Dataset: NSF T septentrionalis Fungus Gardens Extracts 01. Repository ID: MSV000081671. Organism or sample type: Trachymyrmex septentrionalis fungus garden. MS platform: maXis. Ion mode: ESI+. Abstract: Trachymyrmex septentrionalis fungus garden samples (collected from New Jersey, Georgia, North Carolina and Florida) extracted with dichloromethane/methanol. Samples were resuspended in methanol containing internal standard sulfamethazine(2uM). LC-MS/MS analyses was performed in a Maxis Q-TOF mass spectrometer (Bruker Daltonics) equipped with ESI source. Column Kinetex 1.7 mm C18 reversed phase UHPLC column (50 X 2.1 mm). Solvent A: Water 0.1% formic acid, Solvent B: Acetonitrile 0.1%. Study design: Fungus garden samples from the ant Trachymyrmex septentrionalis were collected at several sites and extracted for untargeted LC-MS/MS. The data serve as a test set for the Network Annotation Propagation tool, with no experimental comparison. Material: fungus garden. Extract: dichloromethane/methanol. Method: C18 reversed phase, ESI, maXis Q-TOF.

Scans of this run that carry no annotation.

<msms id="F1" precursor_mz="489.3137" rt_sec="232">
<mass>189.0502 244.8967 258.0621 277.0875 287.1437 292.0305 296.9404 316.9346 326.9084 334.0960 338.8342 356.9113 367.1266 372.7791 388.8907 393.1996 398.9715 406.0151 413.3738 415.0230 479.2380 487.1887</mass>
<I>52.6 63.9 74.2 52.6 58.7 59.8 93.8 84.5 88.7 97.9 53.6 64.9 55.7 48.5 60.8 67.0 100.0 57.7 59.8 52.6 50.5 96.9</I>
</msms>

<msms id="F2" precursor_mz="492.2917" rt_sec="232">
<mass>260.0901 268.9627 309.1896 345.8822 351.2247 353.0905 354.8930 357.2442 357.8697 389.1930 392.9932 398.2573 404.2560 418.9576 420.2452 449.1307 459.2206 467.2476 469.2461 480.2383 481.2715 485.2866</mass>
<I>74.4 53.3 100.0 53.3 77.8 100.0 74.4 57.8 93.3 64.4 65.6 60.0 97.8 53.3 96.6 61.1 83.3 64.4 95.5 63.3 63.3 80.0</I>
</msms>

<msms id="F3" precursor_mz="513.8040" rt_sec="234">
<mass>177.1066 179.1272 222.1475 262.9115 276.9472 283.1757 284.1365 334.0089 345.9491 354.8436 358.9040 370.9881 407.1033 436.9228 449.3554 472.1192 481.2682 482.2441 489.2965 491.2772 494.4937 503.2980</mass>
<I>46.4 37.8 45.4 35.7 38.8 43.9 100.0 35.2 63.3 40.8 45.9 36.2 36.7 39.3 41.8 38.3 36.2 42.4 38.3 65.8 53.6 54.1</I>
</msms>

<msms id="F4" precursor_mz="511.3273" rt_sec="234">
<mass>206.9078 240.1038 244.1687 245.1330 259.1236 274.9161 305.1674 308.1730 337.2054 354.8980 355.0395 371.8583 388.9273 404.2482 415.9700 417.0493 428.1302 435.2123 463.2882 479.2602 491.2613 494.9477</mass>
<I>64.5 100.0 61.1 61.1 95.8 57.9 66.9 56.2 69.4 57.0 70.3 73.5 79.3 70.3 86.8 56.2 58.7 80.2 77.7 60.4 65.3 66.9</I>
</msms>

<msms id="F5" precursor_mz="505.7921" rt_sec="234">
<mass>192.8862 217.1088 227.1179 274.9593 287.1388 305.1792 315.0259 330.2191 340.9999 350.9244 357.2261 362.9721 383.9156 385.7280 401.3110 410.0203 415.0359 427.0100 442.7698 479.0847 481.2682 484.2492</mass>
<I>89.3 77.7 75.7 59.2 85.4 72.8 81.5 61.2 95.2 43.7 68.0 55.3 67.0 55.3 100.0 50.5 66.0 74.8 48.5 44.7 55.3 94.2</I>
</msms>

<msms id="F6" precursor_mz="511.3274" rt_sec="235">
<mass>177.1099 188.0995 218.1155 221.0098 240.1561 262.0014 267.9789 269.0473 321.1273 343.2186 351.2034 357.2306 357.9162 382.0422 386.0379 407.0033 407.0762 411.4731 424.4879 433.9543 442.0209 496.6854</mass>
<I>47.9 52.1 43.0 48.6 56.3 50.7 34.5 50.7 39.4 43.0 48.6 48.6 62.0 54.2 45.8 50.0 35.9 69.0 100.0 52.8 49.3 47.2</I>
</msms>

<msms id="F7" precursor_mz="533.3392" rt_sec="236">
<mass>217.1082 221.1494 244.9331 260.9700 266.9374 267.1936 298.8790 303.9674 338.1091 339.8149 345.0027 360.8099 364.8358 383.1782 395.8595 400.8850 433.9051 434.9885 435.2310 447.1665 469.1256 479.1573</mass>
<I>49.3 61.1 67.4 46.5 58.3 58.3 66.7 56.9 70.1 65.3 51.4 46.5 56.2 54.2 44.4 56.9 54.9 57.6 50.7 100.0 47.9 54.9</I>
</msms>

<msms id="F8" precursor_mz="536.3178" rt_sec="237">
<mass>177.1117 221.9879 262.1254 265.1629 267.0860 287.0337 291.9612 310.0055 324.9324 331.0266 331.1721 351.9667 360.0812 386.4692 394.2515 398.9171 427.0658 452.8953 462.9798 507.2795 509.2669 514.3094</mass>
<I>48.6 56.9 69.2 65.8 52.7 48.0 78.1 50.0 62.3 60.9 60.3 66.4 45.2 68.5 45.9 47.3 74.0 53.4 55.5 100.0 89.0 60.3</I>
</msms>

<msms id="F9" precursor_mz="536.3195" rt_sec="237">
<mass>166.0931 177.1109 188.0994 210.1183 221.1439 249.1113 267.1165 272.2562 304.9438 305.1600 354.1258 358.0956 375.4410 389.1610 392.9998 393.1556 407.2016 410.9343 416.2886 427.8514 453.9771</mass>
<I>100.0 78.7 55.7 80.3 74.6 57.4 50.8 54.1 85.3 65.6 64.7 63.9 82.8 49.2 51.6 54.9 58.2 61.5 54.9 46.7 73.8</I>
</msms>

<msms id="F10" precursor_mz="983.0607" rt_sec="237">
<mass>221.1136 472.2073 519.9587 553.9943 623.7789 646.8914 648.7491 662.2798 665.5139 695.2394 708.9604 718.1092 735.8234 751.3001 764.9012 772.7550 795.0273 861.0018 878.7227 922.0128 923.0110 944.0618</mass>
<I>5.6 8.0 13.0 10.6 10.7 8.6 8.0 10.6 8.4 11.1 9.6 11.2 11.5 6.8 9.8 7.1 8.8 7.6 5.9 100.0 36.2 7.0</I>
</msms>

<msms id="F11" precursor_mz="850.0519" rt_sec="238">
<mass>398.9343 461.0002 517.9653 518.9725 532.9415 572.9606 601.9357 624.3043 626.9612 635.7503 644.7983 649.8492 685.2000 697.9624 713.8314 720.8647 768.4755 806.7443 807.9977 808.5389 809.0103 809.9949</mass>
<I>16.0 14.9 18.1 11.4 9.5 10.7 12.6 13.7 9.7 11.4 10.7 15.4 14.1 9.3 11.8 16.6 12.6 12.6 100.0 16.6 35.6 10.3</I>
</msms>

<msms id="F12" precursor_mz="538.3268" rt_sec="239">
<mass>184.9786 228.9074 230.1873 239.1517 256.0069 271.0560 300.0048 313.0377 324.9731 331.1722 348.8950 362.0139 366.8833 367.9146 382.8544 415.1952 433.8344 452.1378 453.1800 484.9602 504.9706 518.8695</mass>
<I>51.3 45.4 57.9 38.2 26.3 69.8 27.6 30.9 32.2 46.0 50.0 43.4 42.8 100.0 37.5 38.2 32.2 46.7 54.0 65.8 34.2 32.9</I>
</msms>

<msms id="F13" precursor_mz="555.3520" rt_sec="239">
<mass>195.1250 203.0257 221.1398 269.0399 294.0127 309.9482 352.1486 370.8856 370.9481 400.2235 413.4532 419.2259 433.8587 437.2220 448.0843 448.9365 469.2299 480.0476 482.8172 522.3310 535.8041 553.2171</mass>
<I>51.3 61.7 70.5 100.0 68.7 88.7 53.0 60.0 58.3 53.0 68.7 66.9 60.0 54.8 60.0 71.3 54.8 60.9 63.5 60.9 59.1 72.2</I>
</msms>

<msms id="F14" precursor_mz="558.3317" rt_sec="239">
<mass>177.1161 221.1377 232.9630 239.1472 243.1181 297.8853 305.1529 310.9548 337.1236 349.1874 351.1857 360.8048 372.0049 419.2200 419.4250 460.9784 469.1487 531.9962 532.2802 542.2061 546.8987 551.3132</mass>
<I>62.5 51.1 42.9 37.0 40.8 37.5 39.7 35.3 58.7 38.1 41.9 38.1 35.3 100.0 57.6 45.7 45.1 45.1 35.9 40.2 47.3 35.9</I>
</msms>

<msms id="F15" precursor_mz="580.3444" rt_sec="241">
<mass>177.1151 201.1086 219.0685 284.1498 296.9009 318.8255 340.9180 346.9799 373.0434 411.8911 424.0539 445.0943 452.9641 482.2531 489.8782 496.7782 503.2887 520.0844 559.1629 567.2951 569.3112</mass>
<I>81.6 52.5 44.7 100.0 66.7 71.6 59.6 72.4 44.7 58.9 42.6 50.4 48.2 59.6 46.1 56.8 61.7 51.8 44.7 70.2 44.7</I>
</msms>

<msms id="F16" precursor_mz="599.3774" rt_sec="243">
<mass>221.1408 265.1735 309.1928 326.9056 327.1987 331.1789 364.2142 368.9433 386.7411 394.1947 401.9724 419.2095 426.7283 435.2174 437.4275 460.7823 462.8526 465.3124 473.8607 563.2146 591.3745 595.8455</mass>
<I>100.0 22.4 30.4 32.0 36.3 26.7 22.7 24.2 21.7 35.4 24.8 25.5 26.1 31.1 34.2 28.0 28.6 23.9 22.4 22.0 29.2 34.2</I>
</msms>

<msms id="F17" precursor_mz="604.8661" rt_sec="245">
<mass>192.8454 211.1444 221.1413 256.0417 276.0887 343.9430 375.1998 398.7710 398.9537 419.9244 441.9738 451.9377 480.5772 482.3486 489.2633 504.8697 505.0415 536.2372 545.0238 547.9586 567.3707 603.3251</mass>
<I>68.3 64.2 100.0 48.3 55.0 63.4 50.0 64.2 52.5 85.8 77.5 46.7 75.9 50.0 65.0 57.5 48.3 84.2 48.3 47.5 70.9 47.5</I>
</msms>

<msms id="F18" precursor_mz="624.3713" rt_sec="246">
<mass>190.1201 208.9673 210.1109 219.2734 221.1445 252.9175 269.0201 309.2008 326.9972 331.1736 353.2108 362.9344 415.2533 455.5446 463.8079 465.9294 474.3500 490.0710 513.0501 568.3022 612.3409 622.0278</mass>
<I>12.2 12.3 15.7 15.9 13.9 14.8 13.4 14.8 16.0 20.4 11.4 11.7 16.2 14.3 13.2 10.7 21.2 14.2 11.4 11.8 13.7 100.0</I>
</msms>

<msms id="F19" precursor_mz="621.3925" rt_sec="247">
<mass>177.1129 188.1095 245.1359 265.1620 309.2053 331.2361 332.9373 341.0498 393.1998 425.9469 427.0170 429.9281 435.2385 436.8515 460.2809 485.3024 487.1453 525.9843 526.2542 538.0458 540.0003 597.9067</mass>
<I>66.7 65.3 77.5 53.1 56.4 59.9 51.7 51.0 53.1 77.5 57.1 57.1 49.7 90.5 62.6 65.3 60.5 54.4 58.5 50.3 100.0 59.9</I>
</msms>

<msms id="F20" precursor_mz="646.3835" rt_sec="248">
<mass>175.1013 177.1048 178.1145 221.1326 243.1235 283.1679 308.9456 356.9590 384.9811 440.7546 459.1820 459.2928 460.9740 469.6553 488.8280 496.9137 508.8627 514.9607 553.0272 561.9786 570.6111 612.7213</mass>
<I>70.6 66.2 64.0 89.0 64.7 76.5 66.9 100.0 52.2 62.5 56.6 49.3 59.5 74.3 67.6 72.8 54.4 55.1 61.0 61.0 67.6 49.3</I>
</msms>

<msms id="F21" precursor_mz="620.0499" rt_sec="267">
<mass>177.1096 199.1125 246.1377 276.0166 306.0331 308.9356 322.9477 337.0431 358.1674 371.2136 374.1888 421.9072 450.9544 484.6502 488.1866 493.2915 503.3222 527.1386 544.5130 568.5153 606.1047 618.0320</mass>
<I>59.1 53.8 66.7 57.6 56.1 69.7 84.9 56.8 53.0 59.1 81.8 75.0 64.4 89.4 47.0 47.0 57.6 64.4 100.0 71.2 72.7 78.0</I>
</msms>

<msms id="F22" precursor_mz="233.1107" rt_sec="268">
<mass>217.0018 231.0806 233.1098</mass>
<I>10.2 5.7 100.0</I>
</msms>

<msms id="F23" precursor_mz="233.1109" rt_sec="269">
<mass>187.0746 224.0895 233.1107</mass>
<I>4.4 6.0 100.0</I>
</msms>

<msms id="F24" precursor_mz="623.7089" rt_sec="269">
<mass>268.9662 308.8437 333.2103 333.3464 334.9341 338.1568 350.9887 378.9285 386.9368 389.0131 395.1264 449.7870 450.8748 452.2138 483.2562 494.9047 521.9807 530.5994 540.0014 551.1147 591.3643 622.0222</mass>
<I>7.7 11.8 12.2 7.8 8.3 9.5 14.2 10.6 8.0 12.7 10.6 7.4 7.4 7.0 8.0 9.1 6.6 8.0 24.5 7.8 8.0 100.0</I>
</msms>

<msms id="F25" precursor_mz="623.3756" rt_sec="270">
<mass>181.9890 219.1170 248.8025 265.1653 272.9748 283.1354 309.1859 312.9108 328.2042 347.1807 377.0301 393.1978 441.6862 459.4731 460.8646 510.8405 530.9395 549.0647 551.7136 557.7212 601.3195 609.3598</mass>
<I>45.5 47.8 43.8 36.5 32.0 43.3 100.0 53.9 43.3 43.8 52.8 40.4 43.8 47.8 42.7 51.1 41.0 43.8 70.8 36.5 33.7 36.5</I>
</msms>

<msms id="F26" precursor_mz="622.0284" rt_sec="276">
<mass>273.0193 296.1946 302.9511 322.8688 328.9762 333.9449 352.9464 406.9836 419.8519 435.2524 446.3413 448.9214 460.8199 462.8626 463.8336 479.0694 483.6624 493.9974 509.8612 539.9996 568.8364 622.0240</mass>
<I>7.8 10.0 6.2 7.2 11.3 6.9 10.6 5.0 12.5 8.6 12.5 6.5 7.1 4.9 7.4 4.8 9.2 6.3 13.2 8.5 8.5 100.0</I>
</msms>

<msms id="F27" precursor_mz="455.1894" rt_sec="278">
<mass>218.0984 227.0613 240.1846 257.9561 260.9317 266.9042 287.9293 303.1636 334.1508 339.1507 339.2237 340.2248 452.3212 453.3052 455.1874</mass>
<I>23.8 14.8 19.4 9.6 12.4 20.3 11.8 19.8 12.6 12.9 9.1 6.7 19.8 12.8 100.0</I>
</msms>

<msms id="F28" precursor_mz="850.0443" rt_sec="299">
<mass>209.0389 212.9303 388.1596 417.0291 461.9958 468.8447 472.7776 474.1867 517.1019 523.4749 608.8264 624.0825 637.9245 656.7051 681.3686 683.8252 722.0279 771.1683 774.8545 807.9981 808.0983 808.9871</mass>
<I>8.8 14.8 9.7 9.0 10.2 12.0 12.0 16.2 8.8 12.8 10.2 11.5 9.0 11.0 9.5 10.5 12.5 9.8 14.5 100.0 11.8 17.2</I>
</msms>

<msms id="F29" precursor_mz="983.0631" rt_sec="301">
<mass>309.2137 367.0154 381.0227 420.3844 524.7090 531.1729 542.9785 575.0018 643.8607 648.0410 659.8798 668.7985 678.9594 684.8090 710.6989 733.7883 778.5813 795.0544 827.0295 922.0051 923.0115 924.0092</mass>
<I>12.4 17.1 14.2 10.3 9.9 9.9 10.7 15.7 11.7 13.4 14.6 10.1 14.6 9.9 12.8 12.2 12.2 15.0 21.9 100.0 19.4 10.3</I>
</msms>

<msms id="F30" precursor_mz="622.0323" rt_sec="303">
<mass>174.0707 214.0425 221.1377 229.1456 282.8706 301.1488 319.1441 328.1631 347.1637 355.0724 355.2249 430.9772 435.2168 438.8401 465.7255 481.2554 483.2557 491.9972 540.0098 558.0162 611.3611 622.0293</mass>
<I>15.1 13.4 10.7 10.2 13.4 11.4 11.6 10.8 10.7 10.8 10.7 10.0 12.3 10.3 13.9 14.0 10.2 16.4 11.0 12.4 11.0 100.0</I>
</msms>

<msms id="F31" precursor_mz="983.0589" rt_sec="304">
<mass>252.9755 283.1120 328.7642 355.0716 357.1646 362.9516 425.1477 449.9572 490.8246 544.7684 590.6866 590.9619 610.9755 667.6839 696.5110 699.3080 704.5989 797.9337 798.9174 860.8350 922.0024 922.9943</mass>
<I>15.4 14.4 15.9 13.7 15.0 14.4 33.2 13.3 17.7 13.5 16.5 17.1 13.7 15.6 13.7 17.1 14.4 14.0 15.2 13.7 100.0 17.3</I>
</msms>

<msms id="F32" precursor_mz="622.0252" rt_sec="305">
<mass>177.1091 252.9439 337.1149 351.9688 372.1797 384.7818 386.8024 415.9771 450.7771 463.2472 469.9081 470.3082 485.7488 494.7884 519.0037 528.0572 541.0538 547.2543 566.8153 568.0901 619.3152 622.0262</mass>
<I>13.8 6.8 11.9 8.0 11.8 8.1 6.4 6.5 6.5 9.8 12.4 7.6 8.5 10.2 7.0 10.7 9.7 12.3 7.3 7.5 7.3 100.0</I>
</msms>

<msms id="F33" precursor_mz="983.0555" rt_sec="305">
<mass>407.7221 425.1610 427.1606 459.1432 463.9834 467.0552 518.6933 547.0531 592.9014 597.8452 639.2158 665.6622 693.7985 804.6614 825.9177 839.1807 856.2695 875.0173 887.9241 891.3143 922.0099 943.9550</mass>
<I>11.1 9.7 10.7 14.0 12.8 17.2 10.5 17.3 10.5 11.1 11.7 14.6 17.7 9.0 10.8 10.0 14.8 9.1 9.0 11.7 100.0 12.3</I>
</msms>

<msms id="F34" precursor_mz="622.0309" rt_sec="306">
<mass>233.1129 241.1185 317.1919 356.8930 361.0653 393.2130 409.0683 411.9923 413.9673 415.9777 425.1591 432.2046 437.0455 475.9789 481.0814 498.0864 513.2736 540.0042 551.2985 558.0309 558.0920 622.0237</mass>
<I>18.5 12.9 12.9 13.2 18.1 10.7 23.5 10.6 10.6 11.8 10.4 16.1 11.8 11.4 10.6 15.9 18.1 21.9 11.7 14.4 16.4 100.0</I>
</msms>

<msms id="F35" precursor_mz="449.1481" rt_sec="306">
<mass>163.0226 175.0122 227.0415 232.0399 261.0038 270.0686 277.9646 292.9422 321.2006 330.2210 337.0259 338.0349 339.2123 344.8047 355.0375 355.0818 389.4378 393.0897 394.0862 396.0204 443.3463 447.3159</mass>
<I>6.6 8.4 8.9 12.4 7.7 7.8 7.9 7.3 6.5 5.8 100.0 6.7 8.1 7.3 11.3 11.9 13.6 58.4 29.1 5.8 6.3 11.7</I>
</msms>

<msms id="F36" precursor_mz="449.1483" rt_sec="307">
<mass>232.0942 236.9442 260.9839 276.0091 279.1897 280.9455 283.0276 303.1085 320.1863 329.0408 330.1244 337.0240 338.0249 340.2980 355.0277 357.1372 358.7303 363.0725 393.0867 394.0989 395.1317 416.9594</mass>
<I>9.0 6.6 10.6 10.4 8.8 5.1 7.4 11.7 12.5 8.0 12.8 100.0 8.2 6.3 4.5 8.4 13.3 11.0 21.0 6.9 6.7 6.9</I>
</msms>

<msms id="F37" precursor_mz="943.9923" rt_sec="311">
<mass>263.0589 300.2916 343.1298 347.2000 348.1686 406.7534 418.9735 461.3732 571.1052 628.1880 669.5782 685.8506 698.9188 718.1159 746.9726 787.7032 798.9911 803.0381 825.0102 856.1774 867.7308 943.9895</mass>
<I>17.0 13.9 15.1 17.9 13.3 11.0 22.1 12.6 15.4 16.2 12.8 13.7 14.5 13.3 18.3 11.6 14.7 11.6 12.0 13.3 12.0 100.0</I>
</msms>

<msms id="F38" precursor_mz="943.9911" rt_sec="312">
<mass>269.1705 299.1053 367.8282 382.8705 396.8038 400.8714 425.1570 442.9900 488.6780 501.1557 599.8198 608.8531 611.7416 618.5633 642.9487 666.9969 682.6857 715.0228 801.3215 801.5074 907.8332 943.9951</mass>
<I>12.4 9.9 14.0 9.1 10.4 9.6 8.5 11.9 11.0 8.8 12.6 11.3 15.2 10.4 10.5 9.3 18.3 10.2 9.9 13.0 8.5 100.0</I>
</msms>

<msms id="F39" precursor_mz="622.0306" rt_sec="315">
<mass>264.9359 282.8011 292.9259 294.9813 307.9996 328.9755 339.0125 370.0540 384.1925 386.2433 414.9131 432.9348 455.2361 478.9637 502.9760 530.0210 531.1440 538.8636 540.0114 558.0219 562.2706 622.0283</mass>
<I>9.1 6.4 7.0 7.0 7.3 6.9 5.6 8.5 6.2 5.3 7.1 5.4 9.5 8.4 7.3 6.0 6.4 7.3 10.8 12.2 7.2 100.0</I>
</msms>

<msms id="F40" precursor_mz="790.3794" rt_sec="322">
<mass>207.1083 267.1253 268.1272 343.1779 345.7484 387.1798 388.1730 405.2281 407.2994 409.1589 410.1771 461.1121 558.5778 612.2152 620.1711 651.1434 690.9185 691.5881 702.7948 732.1946 732.9023 771.4644</mass>
<I>11.5 29.3 18.3 9.3 9.6 62.2 12.7 10.3 14.1 100.0 20.4 9.9 12.0 8.9 11.4 9.8 10.9 8.8 13.2 9.8 9.4 10.2</I>
</msms>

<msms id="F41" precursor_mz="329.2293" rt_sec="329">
<mass>202.1066 223.0684 238.9522 301.9972 302.9595 307.1698 311.9377 327.1078 329.2296</mass>
<I>8.6 11.6 9.7 12.2 7.2 12.6 8.4 5.5 100.0</I>
</msms>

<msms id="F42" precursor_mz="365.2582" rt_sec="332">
<mass>182.0098 186.1138 189.0391 191.9897 205.1376 206.8895 219.1689 222.9425 234.1874 235.1884 265.1495 266.2439 266.8942 279.9708 305.1514 308.9792 328.7625 329.1637 363.2513</mass>
<I>5.4 9.0 3.0 8.3 5.7 4.7 9.8 7.1 100.0 19.3 6.0 6.9 10.2 8.5 8.8 7.7 6.4 7.1 6.2</I>
</msms>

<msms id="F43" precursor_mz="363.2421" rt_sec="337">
<mass>175.1538 176.1030 190.1224 192.1498 220.1721 221.1775 224.1401 232.1667 234.1920 237.1359 247.1220 251.1472 264.0332 268.9399 269.1440 284.9373 343.2284 345.1364 349.8837 363.2426</mass>
<I>15.9 10.5 13.9 16.7 36.4 11.0 7.7 26.5 25.7 9.3 14.7 11.1 14.7 9.9 11.9 5.0 8.7 13.9 4.2 100.0</I>
</msms>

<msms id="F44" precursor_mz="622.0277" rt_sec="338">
<mass>175.0355 198.9895 236.1291 269.0260 290.0522 304.8919 307.9980 315.1888 367.1421 390.9158 392.8006 407.2233 414.9758 424.9854 465.7340 501.4492 540.0182 547.0722 558.0060 619.3884 620.2717 622.0352</mass>
<I>8.9 8.3 7.6 8.0 13.3 9.8 11.1 8.9 11.1 10.7 9.1 8.1 10.5 10.2 11.6 7.8 7.6 11.0 10.2 8.4 7.7 100.0</I>
</msms>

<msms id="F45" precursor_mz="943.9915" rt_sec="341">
<mass>255.1212 335.2576 363.9660 378.0720 391.8562 453.3414 482.3550 495.8457 527.0403 538.7139 578.8328 618.9037 644.2604 669.1423 671.4436 689.0508 715.1730 808.9525 810.7906 814.9902 910.6249 943.9861</mass>
<I>13.3 13.1 12.9 12.7 15.8 12.7 15.8 17.1 14.3 15.0 14.6 13.1 15.8 18.5 13.3 13.1 14.1 13.1 17.1 15.6 13.5 100.0</I>
</msms>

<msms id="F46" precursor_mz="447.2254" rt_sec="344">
<mass>175.0130 175.0577 231.0557 231.0811 243.0754 262.1115 263.9074 275.0702 292.9352 300.1535 330.8673 331.1286 331.1759 332.1265 333.9715 338.8734 338.9543 357.1658 391.0659 409.1624 428.9874 429.3566</mass>
<I>25.5 14.3 9.2 7.0 9.0 14.3 14.2 34.8 10.9 9.6 9.0 100.0 10.7 35.0 5.2 9.6 4.0 7.7 9.9 13.1 9.8 8.1</I>
</msms>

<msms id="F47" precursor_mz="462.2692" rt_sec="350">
<mass>173.0832 193.0786 199.0950 206.1571 211.1348 217.1080 218.1101 221.0826 255.1613 256.1596 287.9371 300.0168 308.9098 345.1559 346.1591 379.1064 383.2137 401.2248 406.9618 427.2483 445.2431 446.2497</mass>
<I>44.7 4.6 5.2 5.6 10.8 78.5 10.8 10.1 38.7 16.1 5.7 8.2 7.1 83.5 7.4 6.0 7.5 25.6 4.7 5.9 100.0 26.7</I>
</msms>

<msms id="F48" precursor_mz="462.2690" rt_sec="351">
<mass>173.0813 174.0855 193.1260 211.1295 217.1072 218.1129 242.2785 245.1564 255.1600 257.0829 275.1607 310.9081 317.1958 327.1838 345.1541 346.1656 382.1039 383.1999 401.2115 445.2396 446.2417 448.2344</mass>
<I>28.0 7.2 8.2 11.6 52.9 13.7 6.1 6.4 55.1 7.2 6.7 6.2 7.5 13.9 28.8 13.6 11.6 7.3 8.4 100.0 19.4 6.4</I>
</msms>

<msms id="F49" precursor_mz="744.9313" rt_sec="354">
<mass>221.0365 242.1529 243.1434 354.1797 371.1948 381.0864 423.0143 485.2739 493.2170 493.2462 494.7982 500.7813 570.3652 592.7244 605.7927 607.3156 607.3430 641.4304 657.4450 669.0087 679.8775 680.3917</mass>
<I>18.7 22.3 17.3 15.7 16.5 16.1 13.9 100.0 33.1 18.3 19.5 17.3 13.9 14.3 20.9 19.3 24.5 14.3 15.1 14.1 16.7 19.5</I>
</msms>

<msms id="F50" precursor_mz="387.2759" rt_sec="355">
<mass>180.0246 181.9655 245.0624 259.1899 263.0653 290.9122 343.2215 351.0943 355.8645 369.1102 387.2707</mass>
<I>7.7 6.4 6.7 6.2 5.3 5.5 6.2 12.4 9.5 4.6 100.0</I>
</msms>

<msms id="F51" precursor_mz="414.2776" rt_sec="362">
<mass>194.0734 196.1414 209.1205 227.0463 236.1075 237.1293 237.1829 238.1316 255.9857 262.9583 285.0630 313.2165 315.1741 316.1708 332.1773 357.2328 359.2541 361.2939 373.1754 373.2399 391.1375 391.1653</mass>
<I>9.9 8.5 5.8 6.4 6.6 100.0 7.3 16.6 6.2 6.9 7.3 7.8 46.1 10.5 6.7 6.7 5.9 6.5 6.5 10.3 6.6 10.8</I>
</msms>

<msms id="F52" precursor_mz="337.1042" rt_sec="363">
<mass>198.1947 212.8646 217.1130 222.9279 227.1811 235.0035 254.0589 256.1786 266.1154 278.1390 303.1553 317.2139 334.2321 337.1022</mass>
<I>14.4 8.6 7.7 8.6 11.2 10.2 6.1 8.9 10.3 8.5 10.2 8.0 10.3 100.0</I>
</msms>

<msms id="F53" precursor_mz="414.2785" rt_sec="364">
<mass>165.0724 168.0572 181.0106 182.0805 184.0248 187.0257 197.0937 209.1308 237.1276 237.8925 238.1297 240.8750 251.0619 283.2852 284.9463 284.9709 297.1633 315.1747 339.1213 379.0194 391.9353 407.1396</mass>
<I>17.3 15.0 14.6 10.0 15.5 11.2 12.6 9.5 100.0 8.9 21.2 12.7 9.4 11.5 15.2 8.9 16.0 57.5 10.0 10.3 8.4 8.4</I>
</msms>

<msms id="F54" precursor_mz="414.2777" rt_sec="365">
<mass>188.9829 192.8825 218.1229 219.0895 221.1502 223.1142 237.1265 238.1422 239.1318 243.1288 257.8790 258.0651 282.2809 295.0158 297.9673 298.2337 315.1760 316.1757 367.1792 378.0233 397.0472 399.0735</mass>
<I>6.7 8.4 8.1 11.1 6.0 10.7 100.0 14.1 7.4 11.1 8.5 6.0 5.9 7.7 7.5 6.9 39.1 15.9 6.3 7.3 7.5 7.6</I>
</msms>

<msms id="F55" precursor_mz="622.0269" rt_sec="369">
<mass>214.9177 244.8327 281.1112 290.9084 319.1812 322.9620 324.7583 332.8187 345.1486 346.9019 376.0887 393.4453 401.1320 466.9030 477.9838 540.0191 541.0002 543.4642 560.7457 605.2077 620.2875 622.0323</mass>
<I>11.2 14.0 13.6 11.0 12.0 10.5 20.9 12.2 19.5 14.2 21.1 12.8 14.2 13.2 14.2 41.4 11.4 11.4 14.4 11.0 14.6 100.0</I>
</msms>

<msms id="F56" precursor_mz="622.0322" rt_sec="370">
<mass>190.9681 206.0755 228.9720 285.9621 286.9330 319.2124 335.1551 335.2235 340.2206 366.9105 386.9589 410.9849 457.2047 462.1302 482.8844 485.1564 525.2332 539.9937 540.9916 541.1686 543.0294 622.0250</mass>
<I>14.9 10.5 8.4 11.4 15.5 11.1 10.9 9.0 11.7 9.5 10.6 10.5 10.8 12.1 15.1 8.3 12.6 14.0 10.2 8.9 8.6 100.0</I>
</msms>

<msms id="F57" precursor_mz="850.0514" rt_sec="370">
<mass>192.0056 300.0788 354.0501 383.2194 400.8784 459.9806 468.9772 480.9816 487.2884 488.7726 564.7627 564.8892 580.9586 581.8474 602.7920 634.1396 640.3003 661.3282 663.3582 696.9421 807.9951 814.3577</mass>
<I>12.1 15.9 13.0 11.6 13.4 15.0 12.7 16.4 12.5 14.6 16.2 14.6 13.6 17.1 10.7 12.5 10.9 12.7 12.9 12.7 100.0 12.3</I>
</msms>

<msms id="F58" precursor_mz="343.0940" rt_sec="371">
<mass>191.1008 192.1407 194.1155 201.0362 202.0543 216.0508 222.9190 228.0413 233.0212 234.0025 243.0099 243.9832 244.0087 261.0131 262.0828 264.1450 297.1000 302.1968</mass>
<I>9.5 6.9 4.7 10.4 14.1 12.2 10.6 10.9 14.4 6.1 12.8 9.9 9.6 100.0 15.6 4.4 12.7 9.6</I>
</msms>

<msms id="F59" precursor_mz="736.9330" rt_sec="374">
<mass>226.1240 240.0246 242.1508 330.1586 342.2200 354.1766 355.1711 371.1790 431.9088 451.2189 468.2406 471.1953 485.2709 486.2848 499.8175 508.8707 607.3121 608.3190 638.1840 653.2783 677.9636 715.3660</mass>
<I>28.1 17.0 12.2 28.1 13.0 13.2 14.6 16.1 18.0 24.0 20.3 15.8 100.0 24.4 12.9 17.8 60.9 17.0 13.7 15.9 14.6 14.6</I>
</msms>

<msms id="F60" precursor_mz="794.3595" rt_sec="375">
<mass>238.1503 242.1135 308.2229 314.1824 325.1855 352.1729 382.8242 416.9943 442.0614 494.2477 501.4346 528.3009 532.0800 535.9593 605.5724 616.1411 635.2543 733.0814 734.3357 734.3994 736.3370 794.3571</mass>
<I>20.5 19.7 21.9 28.4 20.0 20.3 20.8 22.2 19.7 35.1 19.2 21.6 29.2 24.3 19.5 24.9 21.9 20.0 71.3 24.1 31.9 100.0</I>
</msms>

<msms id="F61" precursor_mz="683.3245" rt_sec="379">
<mass>231.0227 234.1087 269.1576 327.0178 336.9605 339.2120 362.1136 363.2239 367.2625 371.1660 373.9251 379.2553 438.8664 444.1729 444.4869 547.0117 558.1341 567.2407 616.9484 617.8829 667.2418 683.3291</mass>
<I>5.8 4.3 4.1 6.3 4.8 4.8 5.4 4.4 5.3 4.2 4.3 5.5 4.0 4.2 9.0 4.5 5.4 3.9 4.0 4.4 3.8 100.0</I>
</msms>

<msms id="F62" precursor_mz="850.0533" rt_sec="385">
<mass>197.1284 227.2005 229.0976 256.9661 299.9632 300.2639 355.1932 411.1898 439.8799 454.9564 491.1481 499.1772 535.8278 622.2365 644.9341 663.8772 678.9230 679.0568 787.0958 807.8956 808.0044 809.0036</mass>
<I>8.6 10.2 11.6 8.8 9.9 9.6 9.5 8.8 10.3 9.2 13.0 9.0 9.0 10.6 9.7 9.9 9.7 11.7 10.2 8.8 100.0 11.0</I>
</msms>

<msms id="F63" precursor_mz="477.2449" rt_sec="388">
<mass>238.1333 246.0051 263.9384 267.0824 302.9874 311.2323 313.2007 339.2215 354.7732 358.0068 364.1371 364.8094 372.9248 376.9734 388.1694 397.1883 398.1898 419.2068 419.8449 421.1941 470.3591 477.2431</mass>
<I>8.1 11.0 7.8 8.7 10.1 9.2 6.3 7.3 9.3 10.9 12.7 8.3 11.9 10.1 7.8 20.8 7.5 10.6 7.7 8.0 8.4 100.0</I>
</msms>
